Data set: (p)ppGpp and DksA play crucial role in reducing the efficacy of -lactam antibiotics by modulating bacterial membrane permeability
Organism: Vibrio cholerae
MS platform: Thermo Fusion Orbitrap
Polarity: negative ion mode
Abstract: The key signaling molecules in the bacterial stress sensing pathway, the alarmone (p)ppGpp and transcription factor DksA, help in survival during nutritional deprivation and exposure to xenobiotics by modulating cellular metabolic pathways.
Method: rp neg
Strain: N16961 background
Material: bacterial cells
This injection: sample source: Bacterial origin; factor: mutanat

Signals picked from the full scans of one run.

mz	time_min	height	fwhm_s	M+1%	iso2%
167.0349	7.28	1.1e4	11	-	-
91.2349	7.28	7.7e3	30	-	-
169.0869	7.28	4.2e3	35	-	-
185.1183	7.28	3.8e3	21	-	-
515.9062	7.28	3.5e3	23	-	-
131.0712	7.31	1.7e4	39	-	-
90.7729	7.31	8.0e3	48	-	-
114.9896	7.31	7.6e3	21	-	-
214.9534	7.31	6.2e3	122	-	-
135.0311	7.31	5.6e3	34	-	-
548.8739	7.31	4.7e3	41	-	-
201.1132	7.31	4.1e3	46	-	-
378.1673	7.34	1.5e4	11	-	-
758.8932	7.34	1.4e4	11	76	-
599.2448	7.34	1.3e4	5	-	-
536.8844	7.34	5.4e3	96	-	-
364.8781	7.34	4.7e3	28	-	-
187.0612	7.34	4.5e3	27	-	-
666.8421	7.34	4.0e3	9	-	-
111.0086	7.34	3.4e3	23	-	-
321.9044	7.34	3.3e3	21	-	-
90.9930	7.37	1.8e4	9	-	-
146.9440	7.37	4.3e3	60	-	-
230.9000	7.37	4.3e3	28	-	-
507.8760	7.37	4.3e3	9	-	-
222.9503	7.37	4.1e3	12	-	-
150.9828	7.37	4.0e3	14	-	-
343.8938	7.40	8.2e3	97	-	-
251.0596	7.40	5.3e3	9	-	-
367.9186	7.40	4.6e3	85	-	-
233.8612	7.40	4.5e3	35	-	-
328.2244	7.43	1.4e4	12	-	-
234.9836	7.43	5.2e3	12	-	-
485.8871	7.43	3.7e3	19	-	-
388.8739	7.43	3.0e3	21	-	-
186.1135	7.46	1.8e4	7	-	-
589.8426	7.46	5.0e3	28	-	-
76.9878	7.46	3.7e3	41	-	-
229.9373	7.46	3.5e3	11	-	-
470.3353	7.49	8.4e3	11	-	-
172.9579	7.49	7.9e3	25	-	-
330.9209	7.49	4.1e3	28	-	-
239.9875	7.49	4.0e3	21	-	-
392.8683	7.49	3.9e3	7	-	-
130.9790	7.49	2.5e3	9	-	-
154.9741	7.52	2.7e4	177	-	-
114.9896	7.52	6.9e3	14	-	-
417.8998	7.52	5.0e3	30	-	-
385.9389	7.52	3.3e3	16	-	-
188.9980	7.55	1.0e4	89	-	-
400.9095	7.55	6.7e3	145	-	-
146.0457	7.55	5.7e3	12	-	-
228.9632	7.55	5.7e3	97	-	-
195.8552	7.55	5.1e3	30	-	-
174.8288	7.55	4.8e3	32	-	-
254.9393	7.55	4.5e3	28	-	-
110.9845	7.55	3.1e3	7	-	-
191.9314	7.55	2.8e3	25	-	-
128.9594	7.58	2.3e4	131	-	-
147.9628	7.58	1.2e4	271	-	-
320.8865	7.58	6.3e3	135	-	-
192.9589	7.58	6.3e3	206	-	-
349.9123	7.58	5.9e3	179	-	-
112.0232	7.58	5.0e3	19	-	-
248.9220	7.58	4.2e3	11	-	-
330.8993	7.58	3.4e3	25	-	-
617.2254	7.58	3.3e3	19	-	-
358.1986	7.61	1.7e4	7	-	-
267.0100	7.61	5.2e3	99	-	-
173.1182	7.61	3.9e3	12	-	-
179.0349	7.64	9.6e3	25	-	-
199.0976	7.64	5.4e3	66	-	-
369.9023	7.64	4.3e3	14	-	-
226.9092	7.64	4.0e3	9	-	-
78.9588	7.64	3.6e3	14	-	-
146.9829	7.67	8.1e3	55	-	-
91.2349	7.67	6.4e3	35	-	-
264.9919	7.67	5.9e3	28	-	-
147.9700	7.67	4.9e3	151	-	-
315.8777	7.67	4.2e3	16	-	-
182.9886	7.70	3.7e4	51	-	-
204.9567	7.70	1.2e4	81	-	-
200.9979	7.70	4.8e3	60	-	-
150.9987	7.70	4.3e3	25	-	-
666.8416	7.70	3.6e3	18	-	-
185.9112	7.70	3.3e3	18	-	-
769.3853	7.76	1.1e4	7	-	-
667.8586	7.76	4.3e3	19	-	-
275.0161	7.76	3.9e3	16	-	-
195.0639	7.79	1.4e4	7	-	-
219.0307	7.79	1.2e4	11	-	-
228.9941	7.79	1.2e4	60	-	-
285.0006	7.79	1.0e4	66	-	-
260.0046	7.79	7.3e3	58	-	-
233.0027	7.79	7.0e3	43	-	-
245.9844	7.79	6.2e3	53	-	-
480.8864	7.79	5.9e3	103	-	-
178.9937	7.79	5.0e3	30	-	-
464.8787	7.79	4.3e3	43	-	-
329.0067	7.79	4.3e3	21	-	-
138.0195	7.81	2.2e4	11	-	-
90.9953	7.81	1.1e4	35	-	-
199.0434	7.81	1.0e4	7	-	-
230.9000	7.81	7.0e3	18	-	-
174.8290	7.81	6.1e3	30	-	-
243.9470	7.81	4.6e3	39	-	-
354.9837	7.81	4.0e3	19	-	-
157.0869	7.84	1.0e4	60	-	-
332.9221	7.84	8.1e3	99	-	-
225.9267	7.84	7.9e3	167	-	-
344.9115	7.84	6.7e3	60	-	-
234.9119	7.84	5.8e3	16	-	-
149.0243	7.84	4.7e3	120	-	-
235.0201	7.84	4.5e3	12	-	-
176.9603	7.84	4.5e3	76	-	-
150.9467	7.84	3.4e3	34	-	-
196.9843	7.87	1.1e4	51	-	-
154.9327	7.87	6.9e3	85	-	-
261.0001	7.87	6.1e3	21	-	-
231.8714	7.87	4.8e3	37	-	-
381.8680	7.87	4.7e3	28	-	-
159.9863	7.87	4.0e3	30	-	-
103.9763	7.87	4.0e3	11	-	-
191.0137	7.90	1.0e4	78	-	-
127.0763	7.90	9.1e3	11	-	-
129.9362	7.90	5.4e3	35	-	-
254.9393	7.90	5.4e3	18	-	-
118.9924	7.90	5.2e3	110	-	-
91.0142	7.93	2.2e4	37	-	-
199.0000	7.93	1.5e4	23	-	-
168.0302	7.93	1.4e4	12	-	-
175.9594	7.93	1.3e4	245	-	-
254.9899	7.93	9.7e3	69	-	-
90.9955	7.93	8.0e3	28	-	-
277.9908	7.93	6.6e3	23	-	-
284.9248	7.93	6.0e3	28	-	-
476.8746	7.93	5.1e3	41	-	-
224.9992	7.96	8.7e3	90	-	-
146.9875	7.96	8.1e3	25	-	-
137.0355	7.96	6.5e3	99	-	-
222.9837	7.96	5.0e3	25	-	-
201.1132	7.96	4.5e3	14	-	-
269.1033	7.99	1.9e4	7	-	-
172.8301	7.99	1.2e4	284	-	-
598.8541	7.99	6.2e3	87	-	-
212.9982	7.99	5.8e3	28	-	-
169.0081	7.99	5.8e3	28	-	-
242.9899	8.02	1.1e4	25	-	-
155.0097	8.02	7.5e3	92	-	-
521.8548	8.02	7.0e3	78	-	-
272.9124	8.02	4.1e3	11	-	-
133.9234	8.02	3.8e3	14	-	-
236.9793	8.08	1.5e4	34	-	-
173.0031	8.08	1.1e4	53	-	-
304.9142	8.08	1.0e4	131	-	-
595.8595	8.08	7.1e3	53	-	-
401.8525	8.08	5.0e3	9	-	-
548.2002	8.11	3.0e4	5	-	-
286.9963	8.11	2.3e4	74	-	-
223.0200	8.11	2.2e4	51	-	-
507.1861	8.11	1.9e4	7	-	-
216.9930	8.11	1.6e4	16	-	-
152.9968	8.11	1.3e4	16	-	-
221.0043	8.11	1.3e4	64	-	-
363.0287	8.11	8.8e3	57	-	-
276.9240	8.11	7.1e3	64	-	-
224.9793	8.11	6.1e3	34	-	-
205.0294	8.11	5.8e3	69	-	-
185.9112	8.11	5.2e3	27	-	-
127.0010	8.11	4.8e3	19	-	-
355.0035	8.11	4.5e3	30	-	-
261.1345	8.14	3.3e4	11	-	-
349.0132	8.14	1.5e4	78	-	-
183.0049	8.14	1.4e4	9	-	-
292.0064	8.14	1.2e4	60	-	-
289.0120	8.14	1.1e4	48	-	-
343.9789	8.14	8.0e3	43	-	-
331.0225	8.14	6.5e3	78	-	-
294.9821	8.17	2.4e4	9	-	-
317.0069	8.17	1.1e4	78	-	-
159.0073	8.17	7.9e3	78	-	-
231.9436	8.20	1.1e4	200	-	-
291.9864	8.20	1.0e4	16	-	-
340.8996	8.20	8.3e3	106	-	-
239.0113	8.20	7.8e3	41	-	-
154.9924	8.20	7.1e3	46	-	-
213.0156	8.20	7.0e3	73	-	-
103.9763	8.20	6.4e3	28	-	-
193.0506	8.20	6.3e3	9	-	-
233.8612	8.20	5.7e3	28	-	-
295.0212	8.20	5.2e3	18	-	-
248.8873	8.20	4.8e3	39	-	-
147.9700	8.20	4.5e3	19	-	-
211.0000	8.23	2.6e4	73	-	-
229.0102	8.23	7.6e3	39	-	-
275.0160	8.23	5.7e3	18	-	-
230.9001	8.23	5.6e3	27	-	-
408.8871	8.26	8.1e3	94	-	-
142.9924	8.26	6.7e3	39	-	-
321.9969	8.26	6.3e3	16	-	-
